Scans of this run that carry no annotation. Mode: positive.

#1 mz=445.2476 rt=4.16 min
(110.072, 40) (116.073, 39) (119.051, 38)
(120.082, 137) (127.087, 141) (136.077, 999)
(137.078, 58) (155.083, 308) (183.151, 69)
(217.135, 488) (218.139, 93) (229.156, 601)
(230.160, 90) (235.146, 293) (245.130, 239)
(246.133, 71) (252.136, 68) (254.151, 55)
(263.142, 87) (284.140, 38) (286.177, 149)
(287.182, 47) (302.149, 68) (342.184, 50)
(360.188, 40) (383.232, 148) (384.235, 39)
(399.205, 112)

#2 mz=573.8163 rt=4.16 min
(110.071, 281) (116.071, 477) (120.080, 231)
(129.103, 208) (136.079, 190) (170.063, 194)
(171.152, 999) (172.156, 274) (181.096, 245)
(195.114, 408) (197.129, 228) (199.146, 448)
(211.146, 234) (217.135, 551) (229.156, 736)
(245.124, 464) (252.143, 193) (263.139, 404)
(344.186, 226) (425.712, 236) (426.218, 529)
(455.271, 354) (461.238, 337) (473.281, 263)
(474.747, 780) (475.254, 613) (475.746, 292)
(526.260, 202)

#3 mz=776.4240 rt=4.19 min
(120.082, 58) (197.130, 113) (217.135, 67)
(229.154, 99) (230.115, 208) (244.128, 50)
(245.114, 999) (246.115, 129) (296.197, 154)
(298.176, 66) (331.163, 124) (342.183, 104)
(355.161, 73) (395.268, 72) (397.245, 80)
(430.229, 75) (455.268, 118) (472.293, 65)
(473.277, 68) (474.279, 91) (496.313, 50)
(555.328, 68) (583.321, 221) (584.325, 88)
(626.354, 96) (707.407, 80) (725.416, 190)
(726.420, 89)

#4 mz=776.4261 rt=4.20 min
(120.081, 95) (169.134, 79) (197.129, 176)
(201.126, 64) (209.092, 103) (211.144, 75)
(217.136, 77) (229.155, 82) (230.115, 264)
(245.115, 999) (246.119, 109) (296.198, 143)
(331.160, 155) (342.182, 107) (355.161, 98)
(395.263, 87) (397.245, 72) (455.265, 125)
(472.292, 63) (473.279, 174) (474.281, 146)
(486.274, 62) (555.331, 61) (583.326, 259)
(584.330, 106) (626.347, 79) (725.421, 159)
(726.420, 81)

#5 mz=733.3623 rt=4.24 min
(116.072, 77) (120.082, 88) (129.102, 71)
(136.080, 117) (147.080, 82) (183.151, 124)
(197.130, 90) (201.129, 67) (211.146, 197)
(217.135, 335) (229.156, 999) (230.115, 147)
(230.158, 215) (233.097, 74) (244.131, 98)
(245.130, 171) (246.132, 72) (247.141, 80)
(261.095, 102) (284.121, 66) (314.175, 72)
(326.211, 175) (340.135, 69) (360.192, 85)
(376.232, 103) (473.271, 263) (474.279, 136)
(730.408, 69)

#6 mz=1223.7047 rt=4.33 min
(187.108, 135) (230.111, 165) (263.139, 229)
(286.175, 125) (342.181, 172) (344.179, 156)
(360.189, 111) (455.267, 305) (456.269, 130)
(472.245, 131) (472.296, 142) (583.324, 706)
(584.323, 138) (639.389, 115) (752.475, 290)
(753.474, 215) (810.385, 111) (880.529, 669)
(881.534, 341) (882.531, 132) (926.500, 934)
(926.624, 111) (927.426, 124) (927.500, 599)
(928.507, 163) (1025.542, 124) (1025.594, 131)
(1223.706, 999)

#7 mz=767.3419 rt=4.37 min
(120.081, 56) (126.056, 35) (169.134, 28)
(171.148, 49) (199.144, 132) (217.134, 172)
(218.136, 33) (229.155, 34) (233.092, 50)
(245.128, 139) (261.091, 84) (263.139, 484)
(264.142, 48) (279.171, 57) (296.195, 40)
(298.213, 28) (342.178, 48) (358.139, 27)
(360.191, 115) (361.193, 27) (376.222, 141)
(377.224, 31) (410.204, 30) (473.276, 999)
(474.279, 215) (507.259, 93) (508.259, 37)
(572.345, 54)

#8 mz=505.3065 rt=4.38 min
(86.094, 217) (110.072, 416) (116.072, 345)
(120.081, 999) (129.104, 290) (132.102, 277)
(155.077, 221) (166.096, 226) (167.115, 362)
(170.070, 217) (171.151, 292) (184.079, 215)
(187.111, 209) (204.125, 234) (207.123, 228)
(208.108, 275) (215.141, 219) (217.134, 600)
(229.156, 829) (235.106, 244) (245.129, 279)
(252.135, 337) (260.138, 271) (263.136, 405)
(269.164, 209) (306.123, 232) (320.191, 254)
(342.181, 354)

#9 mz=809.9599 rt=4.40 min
(126.055, 53) (136.077, 41) (169.133, 69)
(183.110, 51) (195.112, 100) (197.125, 57)
(200.138, 92) (201.124, 44) (229.154, 70)
(244.126, 99) (245.114, 52) (263.137, 509)
(264.139, 91) (280.203, 52) (302.146, 79)
(326.202, 65) (337.775, 46) (359.196, 44)
(360.189, 999) (361.192, 283) (391.229, 49)
(459.257, 45) (460.261, 50) (537.301, 76)
(538.302, 42) (620.341, 48) (638.348, 57)
(692.327, 43)

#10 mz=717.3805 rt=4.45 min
(86.097, 76) (120.081, 99) (169.133, 379)
(197.125, 128) (229.155, 80) (244.129, 77)
(245.112, 999) (246.118, 121) (292.126, 178)
(310.138, 259) (342.179, 196) (355.160, 74)
(358.208, 77) (381.209, 363) (382.216, 65)
(409.206, 451) (410.209, 147) (427.268, 148)
(455.261, 162) (472.283, 72) (480.278, 96)
(481.275, 77) (508.271, 359) (509.270, 93)
(555.319, 68) (583.319, 349) (584.322, 164)
(607.339, 82)

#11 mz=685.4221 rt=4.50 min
(98.058, 63) (116.070, 69) (120.080, 160)
(126.056, 154) (146.114, 108) (167.115, 55)
(171.146, 42) (197.127, 65) (199.144, 38)
(211.142, 35) (215.136, 48) (217.134, 113)
(218.136, 43) (229.153, 70) (230.112, 50)
(245.127, 174) (246.129, 39) (293.185, 96)
(342.180, 56) (343.174, 52) (358.212, 46)
(360.191, 55) (365.246, 35) (390.234, 217)
(391.236, 45) (487.287, 999) (488.290, 385)
(489.292, 66)

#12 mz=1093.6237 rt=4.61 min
(199.106, 130) (227.102, 291) (229.118, 90)
(230.120, 75) (247.134, 51) (308.195, 55)
(326.175, 57) (342.179, 48) (344.183, 999)
(345.187, 196) (346.185, 54) (454.244, 51)
(455.269, 68) (472.240, 135) (472.297, 58)
(486.273, 74) (537.300, 78) (555.333, 59)
(583.325, 223) (584.331, 86) (638.355, 79)
(865.485, 46) (866.473, 51) (926.499, 339)
(927.497, 204) (928.504, 113) (1026.567, 64)
(1032.607, 46)

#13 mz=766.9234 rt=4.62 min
(116.073, 302) (120.083, 315) (159.101, 232)
(169.133, 750) (197.131, 379) (199.111, 339)
(217.136, 240) (218.141, 282) (227.102, 311)
(229.119, 507) (229.155, 359) (244.129, 284)
(245.126, 591) (247.128, 236) (310.142, 428)
(344.183, 659) (345.186, 285) (381.219, 779)
(395.265, 251) (409.209, 999) (410.206, 342)
(455.273, 315) (508.273, 895) (509.281, 478)
(555.335, 324) (583.326, 533) (584.331, 318)
(607.335, 415)

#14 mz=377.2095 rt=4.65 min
(86.099, 66) (102.098, 64) (103.054, 66)
(110.071, 73) (116.072, 265) (117.077, 104)
(120.082, 999) (121.090, 163) (132.051, 82)
(132.106, 63) (158.946, 66) (163.078, 66)
(166.080, 95) (168.106, 79) (183.094, 76)
(184.057, 107) (201.116, 80) (202.067, 107)
(224.059, 73) (234.153, 204) (238.133, 139)
(261.116, 65) (263.155, 64) (269.118, 72)
(300.153, 64) (301.167, 68) (316.084, 67)
(322.056, 64)

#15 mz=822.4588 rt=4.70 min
(110.074, 373) (169.138, 351) (171.115, 343)
(184.084, 310) (185.169, 316) (197.131, 999)
(199.104, 335) (211.143, 302) (213.163, 381)
(215.145, 316) (227.110, 892) (229.160, 590)
(230.120, 324) (230.124, 346) (244.129, 439)
(289.158, 299) (310.222, 431) (326.176, 464)
(326.209, 439) (344.186, 324) (409.287, 456)
(451.238, 305) (472.246, 398) (473.254, 409)
(556.321, 318) (558.844, 327) (559.356, 357)
(668.405, 338)

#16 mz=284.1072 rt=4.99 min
(84.046, 40) (84.082, 36) (107.982, 40)
(110.075, 41) (119.071, 37) (120.060, 42)
(140.050, 154) (141.055, 53) (149.135, 39)
(158.027, 34) (166.132, 34) (167.064, 983)
(168.066, 139) (169.072, 35) (176.071, 40)
(178.023, 34) (185.074, 999) (186.078, 115)
(195.055, 119) (199.110, 36) (201.127, 35)
(213.067, 132) (214.071, 68) (223.087, 39)
(238.102, 410) (239.104, 102) (243.048, 40)
(284.107, 84)

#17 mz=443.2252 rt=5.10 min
(100.993, 79) (110.073, 254) (112.081, 110)
(116.072, 86) (129.105, 115) (131.072, 89)
(156.085, 121) (158.085, 186) (167.062, 217)
(168.072, 115) (172.098, 161) (178.013, 156)
(185.074, 304) (196.062, 103) (213.072, 157)
(217.137, 84) (238.132, 80) (248.124, 294)
(254.153, 109) (262.129, 89) (265.130, 80)
(266.066, 93) (266.133, 999) (267.135, 428)
(277.186, 114) (294.131, 97) (325.070, 79)
(441.236, 87)

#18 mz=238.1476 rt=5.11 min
(91.057, 193) (93.072, 75) (97.970, 80)
(97.991, 68) (106.066, 74) (108.081, 80)
(109.069, 88) (109.106, 69) (110.073, 131)
(119.051, 72) (119.090, 150) (121.093, 104)
(128.026, 69) (129.105, 82) (135.873, 74)
(136.115, 304) (143.059, 69) (144.052, 73)
(148.079, 329) (149.062, 83) (152.077, 75)
(156.934, 68) (158.079, 110) (167.804, 75)
(178.125, 999) (179.128, 171) (181.943, 77)
(238.146, 121)

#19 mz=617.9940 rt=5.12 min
(85.086, 316) (102.053, 295) (103.059, 305)
(120.081, 999) (130.053, 478) (154.098, 349)
(172.101, 288) (184.066, 388) (198.087, 284)
(203.146, 316) (217.132, 385) (235.119, 374)
(244.135, 917) (268.176, 302) (283.183, 284)
(284.141, 381) (296.159, 406) (322.180, 442)
(324.153, 496) (341.192, 715) (351.958, 381)
(363.179, 295) (405.726, 625) (476.005, 374)
(478.000, 302) (528.268, 288) (540.007, 359)
(541.152, 291)

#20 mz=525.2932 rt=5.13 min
(110.076, 219) (124.112, 195) (129.101, 306)
(130.104, 192) (136.078, 134) (167.084, 171)
(169.133, 219) (180.114, 130) (183.149, 158)
(195.088, 122) (199.104, 137) (210.104, 179)
(242.034, 153) (267.108, 121) (273.050, 168)
(279.137, 139) (292.114, 148) (313.153, 155)
(326.209, 130) (331.097, 163) (342.415, 121)
(353.132, 119) (357.134, 121) (441.487, 121)
(442.149, 119) (467.753, 158) (503.929, 126)
(525.295, 999)

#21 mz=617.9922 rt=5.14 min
(103.053, 260) (110.072, 323) (120.083, 999)
(121.085, 306) (126.059, 300) (128.085, 290)
(133.063, 296) (157.102, 410) (187.019, 270)
(202.108, 446) (217.114, 306) (230.117, 333)
(238.123, 400) (244.132, 266) (296.160, 310)
(297.163, 356) (341.187, 979) (359.232, 256)
(380.675, 256) (396.243, 396) (402.245, 293)
(419.718, 253) (450.217, 323) (500.234, 466)
(540.014, 516) (542.595, 263) (558.034, 493)
(567.320, 286)

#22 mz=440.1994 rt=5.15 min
(83.062, 122) (84.083, 168) (110.073, 140)
(137.075, 134) (156.088, 136) (167.063, 193)
(176.058, 121) (185.073, 187) (193.103, 146)
(195.060, 275) (212.089, 197) (213.070, 511)
(237.087, 153) (245.136, 129) (254.106, 151)
(262.102, 132) (263.146, 113) (266.136, 114)
(267.137, 198) (280.149, 999) (281.154, 197)
(308.143, 176) (355.125, 135) (357.170, 118)
(368.209, 113) (391.179, 150) (437.242, 234)
(438.242, 242)

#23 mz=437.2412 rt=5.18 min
(84.046, 85) (87.105, 124) (105.071, 88)
(125.030, 82) (129.103, 80) (143.079, 90)
(143.118, 81) (144.085, 81) (172.077, 93)
(183.146, 129) (185.080, 131) (194.129, 93)
(197.173, 92) (211.118, 90) (211.154, 122)
(213.120, 82) (214.058, 142) (218.137, 82)
(292.039, 117) (297.152, 84) (329.132, 88)
(340.982, 93) (357.674, 82) (373.194, 96)
(377.219, 84) (398.851, 82) (432.214, 80)
(437.241, 999)

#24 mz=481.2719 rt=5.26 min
(87.048, 93) (95.070, 85) (129.105, 131)
(136.070, 88) (136.934, 86) (140.149, 108)
(144.068, 85) (147.122, 86) (172.097, 120)
(180.119, 88) (183.157, 90) (202.080, 106)
(208.093, 88) (226.124, 131) (229.160, 122)
(239.170, 90) (254.111, 136) (255.117, 88)
(271.138, 106) (275.125, 112) (300.738, 85)
(308.209, 87) (362.112, 86) (368.209, 92)
(404.801, 113) (424.181, 93) (479.258, 86)
(481.272, 999)

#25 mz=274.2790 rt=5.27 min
(86.068, 99) (86.099, 96) (88.075, 86)
(91.056, 84) (95.014, 86) (97.071, 94)
(102.092, 84) (106.087, 144) (110.072, 101)
(113.073, 75) (114.102, 94) (117.073, 93)
(124.010, 77) (130.070, 71) (131.984, 71)
(137.065, 84) (155.070, 82) (157.059, 97)
(157.111, 76) (165.068, 96) (184.031, 88)
(188.037, 75) (191.116, 77) (193.003, 82)
(232.143, 99) (247.086, 77) (256.266, 236)
(274.278, 999)

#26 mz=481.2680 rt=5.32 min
(88.043, 86) (108.048, 87) (110.075, 118)
(124.094, 90) (156.082, 80) (159.092, 76)
(165.081, 84) (166.099, 83) (167.058, 87)
(171.114, 83) (176.135, 97) (181.121, 88)
(182.131, 90) (185.070, 78) (216.124, 87)
(232.979, 83) (254.093, 93) (266.134, 216)
(268.128, 107) (285.879, 90) (292.162, 82)
(298.845, 78) (312.151, 97) (330.009, 85)
(359.266, 80) (431.693, 83) (463.413, 85)
(481.270, 999)

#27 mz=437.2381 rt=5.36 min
(84.047, 156) (84.087, 262) (92.095, 132)
(112.094, 149) (116.077, 161) (120.085, 246)
(129.112, 136) (141.016, 128) (153.110, 128)
(157.103, 161) (172.099, 196) (178.060, 121)
(184.046, 119) (186.074, 170) (211.076, 128)
(211.149, 128) (233.193, 152) (255.067, 121)
(260.742, 137) (271.132, 119) (278.874, 143)
(280.150, 209) (296.181, 128) (314.212, 167)
(315.150, 128) (383.741, 121) (394.943, 130)
(437.245, 999)

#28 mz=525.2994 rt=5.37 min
(110.074, 129) (129.100, 126) (130.965, 73)
(131.021, 74) (156.074, 76) (156.108, 78)
(169.140, 97) (175.128, 82) (183.153, 125)
(184.151, 86) (192.107, 86) (193.141, 81)
(200.194, 73) (214.116, 85) (217.122, 87)
(251.129, 74) (257.160, 75) (280.152, 109)
(289.121, 81) (324.210, 75) (352.926, 74)
(368.130, 74) (383.998, 84) (385.156, 76)
(409.662, 81) (445.199, 87) (509.850, 80)
(525.294, 999)

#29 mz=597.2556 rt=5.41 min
(65.018, 144) (102.093, 137) (110.076, 142)
(130.053, 121) (139.088, 125) (155.011, 522)
(168.080, 130) (183.122, 205) (228.180, 139)
(229.048, 132) (271.231, 999) (272.234, 189)
(273.244, 125) (320.665, 142) (325.155, 123)
(328.191, 121) (358.001, 132) (363.182, 265)
(375.218, 135) (381.185, 167) (406.278, 130)
(416.072, 125) (430.443, 132) (474.147, 121)
(486.848, 119) (520.344, 128) (537.339, 135)
(555.329, 121)

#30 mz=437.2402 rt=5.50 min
(84.085, 114) (84.959, 99) (100.116, 97)
(116.083, 92) (120.082, 171) (140.074, 173)
(148.991, 104) (151.112, 110) (172.101, 110)
(179.190, 106) (183.990, 96) (186.976, 100)
(201.084, 96) (205.029, 107) (210.929, 96)
(243.112, 102) (243.189, 93) (248.115, 95)
(260.201, 95) (285.997, 95) (296.178, 97)
(298.069, 99) (302.893, 106) (322.201, 103)
(326.102, 95) (407.182, 95) (435.227, 104)
(437.240, 999)

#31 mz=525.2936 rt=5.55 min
(97.088, 100) (100.011, 132) (120.083, 92)
(143.085, 102) (150.151, 125) (172.099, 121)
(213.088, 93) (215.075, 100) (217.133, 128)
(251.143, 130) (268.041, 102) (268.129, 91)
(271.234, 103) (287.042, 97) (302.131, 100)
(302.230, 106) (315.155, 106) (319.045, 93)
(344.140, 119) (356.957, 95) (364.451, 117)
(393.231, 112) (403.123, 102) (427.134, 125)
(451.222, 104) (473.187, 93) (523.263, 158)
(525.297, 999)

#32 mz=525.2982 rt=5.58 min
(107.092, 76) (109.993, 65) (110.075, 66)
(113.858, 73) (136.078, 115) (138.138, 75)
(145.068, 73) (148.093, 66) (149.082, 75)
(172.102, 111) (191.037, 69) (193.114, 67)
(212.086, 68) (217.124, 70) (229.160, 83)
(254.100, 65) (261.142, 83) (271.233, 93)
(275.173, 65) (283.144, 77) (304.983, 68)
(309.038, 74) (314.147, 70) (413.232, 70)
(452.981, 90) (485.179, 74) (520.305, 67)
(525.299, 999)

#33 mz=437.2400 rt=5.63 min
(129.107, 171) (159.121, 104) (164.122, 102)
(173.087, 123) (194.116, 177) (198.040, 119)
(201.104, 132) (207.124, 102) (211.152, 104)
(219.073, 114) (220.033, 109) (220.057, 109)
(220.942, 104) (221.182, 102) (229.158, 149)
(234.944, 109) (237.146, 109) (240.088, 177)
(257.113, 169) (268.133, 104) (271.077, 106)
(316.869, 107) (319.187, 110) (348.223, 112)
(374.942, 151) (403.903, 136) (420.230, 106)
(437.244, 999)

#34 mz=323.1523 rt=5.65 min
(110.075, 185) (112.990, 95) (113.070, 101)
(114.098, 117) (121.029, 102) (130.072, 104)
(132.086, 101) (137.028, 114) (139.024, 104)
(139.121, 95) (142.069, 95) (143.092, 96)
(155.072, 96) (169.105, 130) (174.031, 101)
(191.053, 112) (198.082, 98) (213.980, 101)
(225.040, 99) (233.113, 115) (234.027, 99)
(234.109, 107) (251.130, 317) (252.133, 142)
(252.828, 142) (254.040, 114) (287.138, 111)
(323.152, 999)

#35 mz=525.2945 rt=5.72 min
(84.049, 103) (93.057, 80) (101.952, 114)
(123.053, 98) (148.081, 84) (157.139, 83)
(158.082, 84) (166.091, 80) (170.096, 78)
(173.132, 80) (182.095, 88) (197.012, 86)
(211.085, 80) (225.181, 84) (229.122, 84)
(244.133, 88) (245.090, 81) (248.015, 81)
(273.145, 81) (309.013, 82) (322.188, 82)
(330.061, 80) (330.150, 80) (343.657, 119)
(363.190, 83) (406.214, 84) (463.110, 80)
(525.298, 999)

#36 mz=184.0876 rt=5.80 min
(74.017, 34) (74.029, 39) (76.977, 35)
(77.040, 151) (78.045, 33) (93.976, 30)
(97.971, 33) (97.997, 33) (100.955, 25)
(101.954, 25) (105.014, 54) (105.036, 999)
(106.038, 111) (109.067, 26) (115.063, 35)
(118.967, 35) (126.969, 43) (137.128, 25)
(140.072, 26) (141.005, 31) (141.069, 25)
(142.019, 28) (160.100, 27) (165.143, 25)
(167.004, 31) (167.022, 32) (167.990, 25)
(168.033, 36)

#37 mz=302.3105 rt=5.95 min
(86.099, 84) (88.082, 99) (92.950, 79)
(100.081, 78) (102.094, 311) (106.089, 164)
(120.090, 94) (128.052, 91) (129.102, 92)
(133.050, 78) (151.079, 106) (151.120, 86)
(155.073, 87) (156.095, 80) (156.997, 80)
(168.005, 79) (183.095, 211) (200.164, 96)
(210.038, 80) (217.091, 80) (222.110, 141)
(231.051, 87) (246.147, 90) (283.154, 83)
(284.300, 290) (285.302, 95) (300.156, 124)
(302.310, 999)

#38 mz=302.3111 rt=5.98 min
(84.938, 113) (88.079, 98) (106.078, 123)
(129.068, 102) (130.933, 110) (144.102, 102)
(152.165, 95) (156.176, 105) (160.985, 105)
(161.103, 134) (161.139, 103) (164.999, 95)
(165.994, 97) (171.117, 95) (177.041, 107)
(178.969, 107) (188.122, 103) (197.149, 124)
(202.179, 97) (207.182, 103) (236.173, 97)
(236.880, 107) (238.077, 110) (238.799, 113)
(268.006, 100) (268.308, 107) (284.307, 158)
(302.311, 999)

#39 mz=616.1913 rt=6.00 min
(120.081, 110) (141.074, 118) (156.040, 133)
(196.121, 120) (279.175, 154) (288.066, 110)
(292.166, 110) (317.124, 111) (322.972, 121)
(345.270, 115) (371.165, 129) (390.426, 111)
(408.864, 111) (436.134, 124) (438.208, 175)
(459.959, 123) (471.171, 113) (478.221, 120)
(524.695, 113) (535.307, 120) (557.176, 545)
(557.232, 136) (558.173, 228) (559.187, 115)
(613.351, 226) (614.185, 180) (614.354, 215)
(616.187, 999)

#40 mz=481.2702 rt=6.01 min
(84.088, 78) (86.099, 72) (121.106, 67)
(133.099, 68) (137.096, 68) (141.001, 65)
(146.930, 73) (172.098, 126) (186.922, 67)
(190.944, 68) (201.096, 73) (243.128, 72)
(244.935, 71) (249.113, 106) (254.105, 75)
(256.126, 79) (258.115, 83) (266.099, 67)
(279.158, 68) (281.144, 65) (287.080, 69)
(298.163, 75) (323.292, 80) (327.113, 68)
(371.004, 67) (399.103, 74) (444.710, 69)
(481.272, 999)

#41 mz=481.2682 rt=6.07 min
(112.042, 85) (120.082, 78) (130.090, 78)
(135.872, 70) (153.976, 90) (172.036, 70)
(172.100, 121) (173.086, 76) (194.113, 86)
(210.091, 70) (217.139, 73) (231.134, 71)
(235.092, 76) (246.106, 92) (254.103, 213)
(261.097, 81) (270.155, 70) (279.102, 81)
(326.962, 78) (331.214, 75) (341.208, 71)
(351.087, 74) (374.231, 74) (399.807, 80)
(408.784, 95) (435.138, 89) (471.538, 77)
(481.272, 999)

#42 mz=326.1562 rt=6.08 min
(91.058, 27) (115.043, 22) (137.098, 21)
(140.050, 41) (157.077, 21) (167.064, 634)
(168.067, 78) (169.078, 56) (181.078, 31)
(185.075, 999) (186.078, 145) (187.074, 24)
(193.081, 21) (194.078, 31) (195.059, 156)
(196.061, 49) (212.087, 75) (213.071, 248)
(214.072, 55) (224.089, 42) (238.101, 24)
(241.114, 24) (262.137, 73) (280.149, 412)
(281.154, 63) (285.178, 21) (310.304, 21)
(326.155, 29)

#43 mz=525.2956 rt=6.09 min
(115.109, 69) (129.106, 72) (150.090, 73)
(215.163, 75) (216.090, 76) (216.974, 69)
(220.972, 77) (223.057, 75) (237.988, 71)
(244.090, 75) (249.925, 76) (260.051, 70)
(266.131, 119) (294.027, 74) (296.172, 80)
(301.232, 77) (307.084, 90) (311.278, 83)
(328.347, 83) (332.086, 70) (349.694, 75)
(357.114, 70) (380.168, 69) (403.220, 84)
(422.725, 80) (444.941, 72) (479.317, 74)
(525.297, 999)

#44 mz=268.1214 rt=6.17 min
(93.073, 248) (98.976, 193) (101.064, 187)
(105.074, 216) (107.086, 210) (107.104, 239)
(114.988, 293) (123.045, 251) (128.988, 190)
(144.091, 197) (157.000, 245) (158.193, 999)
(174.063, 203) (176.986, 193) (180.064, 203)
(180.088, 193) (181.082, 297) (183.091, 193)
(186.121, 300) (186.226, 525) (187.221, 216)
(187.929, 193) (196.009, 222) (199.032, 190)
(212.935, 210) (218.130, 255) (227.131, 203)
(234.244, 213)

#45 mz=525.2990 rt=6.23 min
(130.074, 79) (136.078, 76) (138.133, 79)
(156.084, 69) (169.105, 76) (172.100, 100)
(173.107, 75) (183.120, 93) (186.117, 75)
(195.075, 83) (212.092, 84) (219.026, 75)
(261.212, 81) (268.124, 76) (270.145, 68)
(287.951, 75) (294.123, 91) (297.874, 75)
(310.143, 119) (314.038, 74) (318.659, 86)
(337.113, 77) (338.960, 76) (356.229, 81)
(361.282, 70) (381.002, 85) (413.200, 70)
(525.298, 999)

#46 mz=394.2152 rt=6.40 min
(116.974, 309) (118.002, 292) (118.966, 999)
(119.968, 327) (120.012, 433) (136.975, 393)
(138.975, 296) (162.008, 606) (164.043, 376)
(190.008, 415) (197.107, 336) (197.214, 354)
(198.177, 296) (202.146, 305) (208.011, 376)
(221.850, 296) (222.953, 305) (229.934, 318)
(270.062, 292) (305.918, 314) (309.152, 323)
(333.152, 380) (335.159, 460) (348.205, 358)
(353.165, 548) (354.105, 332) (379.318, 358)
(394.218, 787)

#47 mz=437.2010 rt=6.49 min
(113.986, 174) (120.080, 174) (143.054, 153)
(162.107, 158) (163.080, 181) (183.120, 171)
(187.015, 187) (196.114, 156) (197.049, 158)
(197.105, 164) (200.907, 153) (203.027, 174)
(226.081, 192) (231.160, 179) (258.122, 174)
(263.183, 166) (278.995, 161) (281.058, 164)
(301.088, 158) (305.074, 171) (305.206, 174)
(319.667, 164) (324.129, 202) (325.921, 171)
(331.149, 156) (373.724, 164) (379.104, 156)
(437.204, 999)

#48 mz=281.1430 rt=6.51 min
(84.092, 112) (92.983, 81) (97.018, 100)
(98.966, 91) (101.063, 88) (107.098, 80)
(111.048, 112) (130.075, 85) (133.065, 95)
(140.107, 91) (142.022, 82) (146.035, 80)
(149.029, 999) (149.094, 85) (149.133, 80)
(150.029, 109) (159.026, 87) (159.119, 88)
(161.005, 84) (166.990, 85) (176.109, 106)
(179.001, 87) (182.111, 88) (183.996, 87)
(204.064, 82) (218.089, 84) (219.129, 89)
(250.155, 95)

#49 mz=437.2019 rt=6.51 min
(113.982, 251) (133.067, 196) (140.075, 291)
(152.117, 216) (158.075, 206) (175.216, 193)
(181.050, 229) (181.101, 193) (195.073, 232)
(200.068, 196) (229.158, 304) (249.119, 202)
(250.064, 202) (251.077, 206) (277.096, 216)
(281.118, 202) (295.160, 222) (299.196, 199)
(303.130, 206) (313.112, 206) (320.144, 193)
(340.221, 245) (355.038, 216) (367.201, 212)
(368.199, 242) (370.289, 216) (391.299, 255)
(437.201, 999)

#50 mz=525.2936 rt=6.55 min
(81.906, 140) (84.082, 142) (121.103, 108)
(129.108, 157) (133.103, 102) (133.985, 102)
(136.080, 113) (147.081, 168) (156.119, 113)
(180.924, 99) (186.136, 113) (203.190, 102)
(216.056, 136) (232.143, 111) (234.061, 134)
(239.079, 91) (269.150, 102) (271.107, 113)
(299.156, 100) (311.096, 99) (316.933, 93)
(337.170, 128) (364.975, 93) (386.810, 93)
(412.203, 110) (436.088, 107) (461.837, 96)
(525.297, 999)

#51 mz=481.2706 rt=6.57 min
(53.990, 92) (93.078, 70) (116.074, 78)
(131.006, 74) (140.068, 67) (172.100, 101)
(185.070, 75) (191.133, 80) (212.098, 111)
(215.040, 85) (215.113, 83) (227.067, 72)
(233.067, 74) (249.131, 76) (249.297, 68)
(254.106, 88) (254.114, 76) (268.116, 70)
(270.161, 83) (286.125, 68) (291.157, 67)
(300.118, 71) (311.664, 82) (313.146, 69)
(365.347, 71) (395.426, 70) (399.003, 79)
(481.270, 999)

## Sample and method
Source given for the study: environmental samples
MS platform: maXis
Preparation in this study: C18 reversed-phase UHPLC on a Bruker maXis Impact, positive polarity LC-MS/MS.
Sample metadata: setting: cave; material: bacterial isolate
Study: Cave Bacteria Metabolic Profiling
Accession: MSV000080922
